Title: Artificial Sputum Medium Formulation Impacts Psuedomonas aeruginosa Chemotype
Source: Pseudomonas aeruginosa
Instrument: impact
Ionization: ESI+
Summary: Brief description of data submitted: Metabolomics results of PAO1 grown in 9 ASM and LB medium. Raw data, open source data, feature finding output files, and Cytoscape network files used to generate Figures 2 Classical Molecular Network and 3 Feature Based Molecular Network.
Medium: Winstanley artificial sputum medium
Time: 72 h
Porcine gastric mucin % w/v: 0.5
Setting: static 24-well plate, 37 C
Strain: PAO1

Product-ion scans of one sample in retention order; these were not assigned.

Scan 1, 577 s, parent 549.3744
• 549.3738 / 999
• 407.2765 / 409
• 408.2789 / 114
• 307.1864 / 103
• 379.2464 / 61
• 335.2200 / 60
• 336.2239 / 35
• 265.1784 / 34
• 361.2360 / 32
• 380.2500 / 25
• 237.1462 / 24
• 409.2838 / 23
• 165.0901 / 20
• 353.2305 / 15
• 376.1908 / 14
• 308.1883 / 13
• 268.1700 / 13
• 309.1961 / 12
• 211.0884 / 12
• 362.2420 / 12
• 183.0652 / 12
• 389.2688 / 11
• 183.1022 / 10
• 286.1792 / 10
• 211.1307 / 10
• 337.2202 / 10
• 510.2809 / 9
• 313.1723 / 9
• 243.1600 / 9
• 489.3211 / 9
• 165.0585 / 8
• 345.1528 / 8
• 435.3169 / 8
• 298.3491 / 8
• 547.3882 / 8
• 351.2128 / 7

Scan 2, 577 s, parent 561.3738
• 561.3738 / 999
• 519.2556 / 272
• 302.1552 / 146
• 520.2591 / 70
• 286.1765 / 69
• 249.1100 / 67
• 559.5134 / 62
• 559.3806 / 52
• 285.1740 / 32
• 351.2098 / 31
• 276.1616 / 29
• 559.4120 / 25
• 519.5547 / 24
• 284.1684 / 23
• 170.0889 / 23
• 299.2526 / 23
• 559.2936 / 23
• 313.2783 / 22
• 544.4154 / 22
• 165.0816 / 21
• 212.1064 / 20
• 310.3151 / 20
• 127.0748 / 19
• 544.9258 / 19
• 488.1884 / 19
• 559.4534 / 19
• 547.9143 / 19
• 233.1111 / 18
• 237.1014 / 18
• 350.1903 / 18
• 260.1588 / 18
• 347.2149 / 18
• 552.2902 / 18
• 559.7922 / 18
• 162.1336 / 17
• 195.0959 / 17

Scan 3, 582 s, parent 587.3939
• 587.3943 / 999
• 251.1229 / 143
• 249.1100 / 119
• 339.2910 / 74
• 585.3727 / 69
• 525.8994 / 62
• 307.1508 / 57
• 526.8911 / 56
• 529.9007 / 53
• 585.4079 / 50
• 306.2113 / 45
• 547.9062 / 43
• 401.2710 / 41
• 136.1207 / 36
• 415.1391 / 35
• 441.3144 / 35
• 475.2588 / 35
• 197.0766 / 35
• 300.9092 / 34
• 258.9075 / 33
• 319.1732 / 32
• 149.0587 / 31
• 361.2770 / 29
• 87.0457 / 28
• 144.0823 / 28
• 170.1087 / 28
• 284.1716 / 28
• 305.1388 / 28
• 543.6295 / 28
• 86.0978 / 28
• 226.2603 / 26
• 237.0980 / 26
• 252.0161 / 26
• 267.1553 / 26
• 275.1255 / 26
• 325.1608 / 26

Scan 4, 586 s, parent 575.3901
• 575.3901 / 999
• 433.2912 / 227
• 405.2616 / 204
• 335.2199 / 112
• 406.2658 / 69
• 434.2984 / 57
• 387.2510 / 49
• 263.1621 / 45
• 336.2244 / 25
• 211.1298 / 24
• 165.0871 / 23
• 260.1634 / 21
• 415.2837 / 21
• 353.2288 / 20
• 109.0991 / 18
• 519.2558 / 15
• 573.3804 / 12
• 457.2866 / 12
• 407.2659 / 12
• 123.0426 / 12
• 137.1319 / 11
• 288.1929 / 11
• 57.0702 / 10
• 433.3539 / 10
• 163.1446 / 9
• 337.2212 / 9
• 245.1492 / 9
• 354.2427 / 9
• 502.8543 / 9
• 279.1598 / 9
• 477.3875 / 9
• 423.2397 / 8
• 97.0991 / 8
• 108.0902 / 8
• 276.1536 / 8
• 316.2165 / 8

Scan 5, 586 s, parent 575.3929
• 575.3932 / 999
• 433.2933 / 320
• 405.2622 / 187
• 335.2193 / 145
• 434.2962 / 57
• 263.1628 / 55
• 387.2536 / 48
• 406.2648 / 34
• 211.1319 / 33
• 183.1004 / 24
• 336.2283 / 24
• 260.1650 / 18
• 415.2837 / 16
• 519.2605 / 15
• 435.2982 / 15
• 361.2386 / 15
• 264.1677 / 14
• 353.2271 / 14
• 109.0996 / 13
• 416.2892 / 13
• 388.2555 / 11
• 288.1953 / 11
• 379.2449 / 11
• 407.2728 / 10
• 573.3776 / 10
• 532.2644 / 10
• 137.1339 / 10
• 147.0874 / 9
• 165.0899 / 9
• 185.1151 / 9
• 95.0880 / 8
• 573.3139 / 8
• 337.2262 / 8
• 283.1745 / 7
• 209.1093 / 7
• 290.1736 / 7

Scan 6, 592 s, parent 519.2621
• 519.2596 / 999
• 240.1380 / 304
• 260.1659 / 66
• 241.1408 / 52
• 184.0726 / 49
• 242.1560 / 32
• 149.0243 / 31
• 517.4123 / 26
• 419.2411 / 24
• 361.1981 / 22
• 517.3716 / 22
• 268.1739 / 21
• 277.1481 / 21
• 363.1638 / 20
• 97.0946 / 18
• 383.2243 / 17
• 308.1644 / 16
• 139.1101 / 16
• 341.2948 / 16
• 136.0832 / 15
• 177.0873 / 15
• 195.1360 / 15
• 480.2667 / 15
• 345.2003 / 14
• 457.3341 / 14
• 210.0779 / 14
• 301.1428 / 14
• 305.1318 / 14
• 479.3668 / 14
• 198.0762 / 13
• 517.4509 / 13
• 157.0230 / 13
• 242.7348 / 13
• 259.1070 / 13
• 305.2446 / 13
• 463.2896 / 13

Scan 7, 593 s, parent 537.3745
• 537.3752 / 999
• 497.2794 / 360
• 349.2347 / 195
• 381.2616 / 136
• 377.2690 / 131
• 363.1723 / 128
• 258.1472 / 84
• 498.2824 / 78
• 282.2802 / 76
• 260.1654 / 74
• 353.2324 / 73
• 354.2373 / 69
• 350.2353 / 62
• 286.1800 / 59
• 211.1302 / 55
• 441.2160 / 53
• 321.2039 / 52
• 256.1363 / 45
• 364.1769 / 38
• 307.1129 / 36
• 382.2618 / 32
• 225.1148 / 30
• 209.0851 / 29
• 420.2316 / 29
• 495.2674 / 29
• 378.2650 / 28
• 212.1365 / 24
• 251.0519 / 24
• 288.1942 / 23
• 299.3090 / 23
• 261.1730 / 22
• 308.1131 / 21
• 283.2819 / 20
• 183.1024 / 19
• 223.0608 / 19
• 284.1677 / 18

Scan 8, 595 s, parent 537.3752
• 497.2783 / 999
• 537.3751 / 733
• 260.1638 / 319
• 498.2821 / 229
• 363.1745 / 215
• 282.2780 / 178
• 258.1503 / 178
• 377.2703 / 128
• 419.2377 / 125
• 307.1081 / 120
• 441.2138 / 110
• 286.1758 / 85
• 535.3924 / 84
• 353.2290 / 79
• 364.1735 / 78
• 495.2683 / 75
• 321.1996 / 70
• 381.2578 / 68
• 274.1448 / 68
• 251.0486 / 55
• 276.1293 / 54
• 349.2373 / 52
• 264.2696 / 52
• 520.3798 / 51
• 236.1280 / 48
• 259.1556 / 48
• 535.2297 / 48
• 284.1591 / 46
• 535.3492 / 46
• 256.1363 / 45
• 299.3069 / 40
• 535.7305 / 39
• 256.1725 / 37
• 420.2364 / 37
• 308.1146 / 34
• 179.0660 / 34

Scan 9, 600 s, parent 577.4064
• 577.4067 / 999
• 407.2763 / 258
• 363.2526 / 101
• 435.3084 / 82
• 389.2634 / 55
• 575.5032 / 55
• 519.2695 / 48
• 408.2776 / 42
• 381.2627 / 40
• 237.1459 / 37
• 379.2438 / 33
• 575.3867 / 30
• 575.4287 / 30
• 364.2527 / 27
• 123.1176 / 26
• 211.0894 / 26
• 361.2372 / 25
• 211.1301 / 21
• 465.2486 / 21
• 436.3078 / 20
• 195.1314 / 18
• 102.1271 / 16
• 85.0625 / 16
• 274.1780 / 16
• 212.1004 / 14
• 335.2151 / 14
• 525.8931 / 14
• 149.1387 / 12
• 235.0795 / 12
• 319.1822 / 11
• 297.0946 / 11
• 95.0886 / 11
• 300.1994 / 11
• 137.1340 / 11
• 507.2391 / 11
• 526.9039 / 11

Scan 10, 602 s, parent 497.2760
• 497.2788 / 999
• 441.2172 / 263
• 495.5755 / 117
• 214.1203 / 108
• 439.2769 / 78
• 442.2228 / 61
• 459.3438 / 53
• 260.1603 / 52
• 215.1258 / 45
• 191.0620 / 44
• 290.1318 / 36
• 270.3141 / 34
• 149.1308 / 33
• 270.2520 / 33
• 386.3912 / 33
• 481.1422 / 33
• 185.0797 / 32
• 450.3578 / 32
• 83.0483 / 31
• 153.0904 / 31
• 153.0512 / 30
• 307.1722 / 30
• 340.3524 / 30
• 181.0836 / 30
• 187.0661 / 30
• 270.1979 / 30
• 286.1820 / 30
• 459.2316 / 30
• 159.0710 / 29
• 163.1093 / 29

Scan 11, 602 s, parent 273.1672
• 273.1668 / 999
• 172.0758 / 649
• 159.0656 / 423
• 175.0632 / 315
• 146.0601 / 278
• 232.0593 / 189
• 186.0533 / 152
• 160.0866 / 124
• 255.2510 / 112
• 158.0663 / 105
• 176.0558 / 98
• 149.0847 / 96
• 190.0863 / 93
• 215.1275 / 91
• 177.0638 / 89

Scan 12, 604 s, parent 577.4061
• 577.4062 / 999
• 407.2765 / 218
• 435.3083 / 113
• 408.2827 / 83
• 363.2484 / 82
• 335.2171 / 78
• 265.1781 / 52
• 389.2696 / 30
• 519.2590 / 25
• 165.0883 / 24
• 575.5023 / 23
• 260.1679 / 22
• 353.2339 / 19
• 364.2506 / 18
• 379.2444 / 17
• 237.1442 / 17
• 520.2667 / 16
• 296.2031 / 16
• 575.3762 / 15
• 437.3062 / 14
• 390.2613 / 14
• 436.3122 / 14
• 101.0699 / 13
• 575.4216 / 12
• 102.0729 / 11
• 238.1454 / 11
• 211.1332 / 10
• 451.3015 / 10
• 543.9167 / 10
• 409.2726 / 9
• 167.1080 / 9
• 89.0486 / 9
• 210.0789 / 9
• 194.1279 / 9
• 193.1195 / 8
• 382.2627 / 8
